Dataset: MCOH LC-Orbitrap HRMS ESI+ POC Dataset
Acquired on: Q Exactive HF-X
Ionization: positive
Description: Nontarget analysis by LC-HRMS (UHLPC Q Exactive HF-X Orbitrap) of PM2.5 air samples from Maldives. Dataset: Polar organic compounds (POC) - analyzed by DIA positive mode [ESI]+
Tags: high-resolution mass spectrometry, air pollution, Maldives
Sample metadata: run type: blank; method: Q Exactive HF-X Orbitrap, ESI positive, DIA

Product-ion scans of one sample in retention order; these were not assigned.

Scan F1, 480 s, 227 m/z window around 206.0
(51.023, 1%)
(53.003, 1%)
(53.039, 2%)
(55.055, 17%)
(57.070, 1%)
(59.049, 3%)
(59.061, 13%)
(65.039, 2%)
(67.054, 1%)
(71.049, 1%)
(79.059, 2%)
(81.077, 1%)
(82.073, 2%)
(83.057, 1%)
(83.093, 7%)
(87.050, 4%)
(91.060, 3%)
(93.074, 1%)
(95.054, 2%)
(95.090, 1%)
(98.979, 2%)
(100.116, 100%)
(101.062, 1%)
(101.118, 6%)
(107.087, 1%)
(111.044, 1%)
(115.039, 1%)
(139.087, 1%)

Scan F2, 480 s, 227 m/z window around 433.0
(55.055, 100%)
(59.061, 29%)
(82.073, 9%)
(83.057, 15%)
(83.093, 18%)
(100.079, 8%)
(100.116, 60%)
(111.044, 16%)
(128.071, 6%)
(182.154, 14%)
(209.165, 6%)
(210.149, 94%)
(211.153, 12%)
(213.178, 6%)
(227.176, 38%)
(228.160, 31%)
(242.175, 24%)
(245.186, 5%)
(249.158, 8%)
(276.728, 10%)
(337.212, 33%)
(338.216, 6%)
(343.307, 17%)
(355.223, 9%)
(369.239, 19%)
(387.249, 8%)
(409.231, 28%)
(410.234, 6%)

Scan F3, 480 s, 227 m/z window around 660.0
(55.055, 16%)
(83.093, 17%)
(87.050, 4%)
(89.066, 17%)
(98.100, 4%)
(100.079, 9%)
(100.116, 100%)
(101.118, 7%)
(110.060, 4%)
(111.044, 14%)
(112.076, 5%)
(128.071, 13%)
(133.086, 17%)
(140.071, 6%)
(177.112, 11%)
(182.154, 53%)
(183.158, 6%)
(209.165, 14%)
(210.149, 33%)
(211.153, 4%)
(547.333, 13%)
(552.449, 6%)
(564.359, 5%)
(580.407, 5%)
(599.401, 15%)
(600.405, 5%)
(612.433, 5%)
(621.384, 6%)

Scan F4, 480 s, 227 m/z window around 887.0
(80.955, 15%)
(88.984, 16%)
(89.066, 8%)
(96.925, 32%)
(98.922, 11%)
(100.116, 30%)
(111.044, 7%)
(112.896, 100%)
(114.893, 39%)
(128.071, 11%)
(128.954, 11%)
(139.915, 14%)
(144.928, 7%)
(162.977, 8%)
(164.921, 10%)
(182.154, 22%)
(209.165, 22%)
(210.149, 87%)
(211.153, 12%)
(228.160, 11%)
(233.077, 6%)
(719.505, 10%)
(825.571, 79%)
(826.574, 36%)
(827.577, 11%)
(847.553, 77%)
(848.556, 38%)
(849.557, 12%)

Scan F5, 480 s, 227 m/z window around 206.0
(51.023, 1%)
(53.003, 1%)
(53.039, 2%)
(55.055, 16%)
(57.070, 2%)
(59.049, 3%)
(59.061, 14%)
(65.039, 2%)
(67.054, 2%)
(79.059, 2%)
(81.077, 1%)
(82.073, 1%)
(83.057, 1%)
(83.093, 8%)
(87.050, 4%)
(91.060, 3%)
(93.074, 1%)
(95.054, 2%)
(95.090, 1%)
(98.979, 2%)
(100.116, 100%)
(101.062, 1%)
(101.118, 7%)
(107.087, 1%)
(111.044, 2%)
(115.039, 1%)
(116.986, 1%)
(139.087, 1%)

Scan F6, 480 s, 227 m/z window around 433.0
(55.055, 100%)
(59.061, 23%)
(82.073, 7%)
(83.057, 16%)
(83.093, 18%)
(98.100, 6%)
(100.079, 8%)
(100.116, 58%)
(111.044, 15%)
(128.071, 6%)
(182.154, 14%)
(209.165, 6%)
(210.149, 91%)
(211.153, 11%)
(213.178, 6%)
(227.176, 36%)
(228.160, 29%)
(242.175, 22%)
(249.158, 8%)
(276.728, 7%)
(337.212, 29%)
(338.215, 6%)
(343.307, 18%)
(355.223, 9%)
(369.239, 17%)
(387.249, 8%)
(409.231, 24%)
(410.234, 5%)

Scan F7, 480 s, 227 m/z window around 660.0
(55.055, 15%)
(83.093, 16%)
(87.050, 4%)
(89.066, 15%)
(98.100, 3%)
(100.079, 9%)
(100.116, 100%)
(101.118, 6%)
(110.060, 3%)
(111.044, 14%)
(112.076, 4%)
(128.071, 12%)
(133.086, 16%)
(139.087, 4%)
(140.071, 7%)
(177.112, 11%)
(182.154, 51%)
(183.158, 6%)
(209.165, 14%)
(210.149, 33%)
(211.153, 4%)
(547.333, 11%)
(552.449, 5%)
(564.359, 4%)
(580.407, 4%)
(599.401, 13%)
(600.405, 4%)
(621.383, 5%)

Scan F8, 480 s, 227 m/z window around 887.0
(80.955, 16%)
(88.984, 16%)
(89.066, 8%)
(96.925, 33%)
(98.922, 11%)
(100.116, 26%)
(111.044, 8%)
(112.896, 100%)
(114.893, 37%)
(128.071, 12%)
(128.954, 13%)
(139.915, 12%)
(144.928, 8%)
(162.977, 8%)
(164.921, 8%)
(182.154, 23%)
(209.165, 21%)
(210.149, 77%)
(211.153, 10%)
(227.176, 7%)
(228.160, 8%)
(719.505, 13%)
(825.571, 81%)
(826.573, 40%)
(827.576, 12%)
(847.553, 82%)
(848.555, 35%)
(849.558, 11%)

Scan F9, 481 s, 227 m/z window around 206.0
(51.023, 1%)
(53.003, 1%)
(53.039, 2%)
(55.055, 14%)
(57.070, 1%)
(59.049, 2%)
(59.061, 15%)
(65.039, 2%)
(67.054, 2%)
(79.059, 1%)
(81.077, 1%)
(82.073, 1%)
(83.057, 1%)
(83.093, 8%)
(87.050, 3%)
(91.059, 3%)
(93.074, 1%)
(95.054, 2%)
(95.090, 1%)
(98.979, 2%)
(100.116, 100%)
(101.062, 1%)
(101.118, 6%)
(107.087, 1%)
(111.044, 2%)
(115.039, 1%)
(116.986, 1%)
(139.087, 1%)

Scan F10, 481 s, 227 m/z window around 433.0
(55.055, 100%)
(59.061, 24%)
(82.073, 8%)
(83.057, 14%)
(83.093, 17%)
(100.079, 8%)
(100.116, 61%)
(111.044, 13%)
(128.071, 6%)
(182.154, 14%)
(209.165, 7%)
(210.149, 96%)
(211.153, 12%)
(213.178, 8%)
(227.176, 44%)
(228.160, 28%)
(242.175, 24%)
(245.186, 5%)
(249.158, 9%)
(276.728, 10%)
(337.212, 29%)
(338.216, 7%)
(343.307, 18%)
(355.223, 9%)
(369.239, 18%)
(387.249, 7%)
(409.231, 26%)
(410.235, 7%)

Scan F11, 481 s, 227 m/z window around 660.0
(55.055, 15%)
(83.093, 16%)
(87.050, 4%)
(89.066, 13%)
(98.100, 3%)
(100.079, 8%)
(100.116, 100%)
(101.118, 7%)
(111.044, 14%)
(112.076, 5%)
(112.896, 3%)
(128.071, 13%)
(133.086, 12%)
(139.087, 4%)
(140.071, 6%)
(177.112, 9%)
(182.154, 49%)
(183.158, 6%)
(209.165, 14%)
(210.149, 33%)
(211.153, 4%)
(226.192, 3%)
(547.333, 9%)
(552.449, 4%)
(580.408, 4%)
(599.401, 12%)
(600.405, 4%)
(621.383, 5%)

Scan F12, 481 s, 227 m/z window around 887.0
(80.955, 14%)
(88.984, 15%)
(89.066, 7%)
(96.925, 33%)
(98.922, 12%)
(100.116, 28%)
(111.044, 8%)
(112.896, 100%)
(114.893, 37%)
(128.071, 12%)
(128.954, 10%)
(139.915, 18%)
(144.928, 7%)
(147.003, 7%)
(162.977, 8%)
(164.921, 9%)
(182.154, 23%)
(209.165, 20%)
(210.149, 80%)
(211.153, 10%)
(228.160, 8%)
(719.505, 10%)
(825.570, 73%)
(826.573, 36%)
(827.578, 9%)
(847.553, 68%)
(848.556, 37%)
(849.557, 9%)
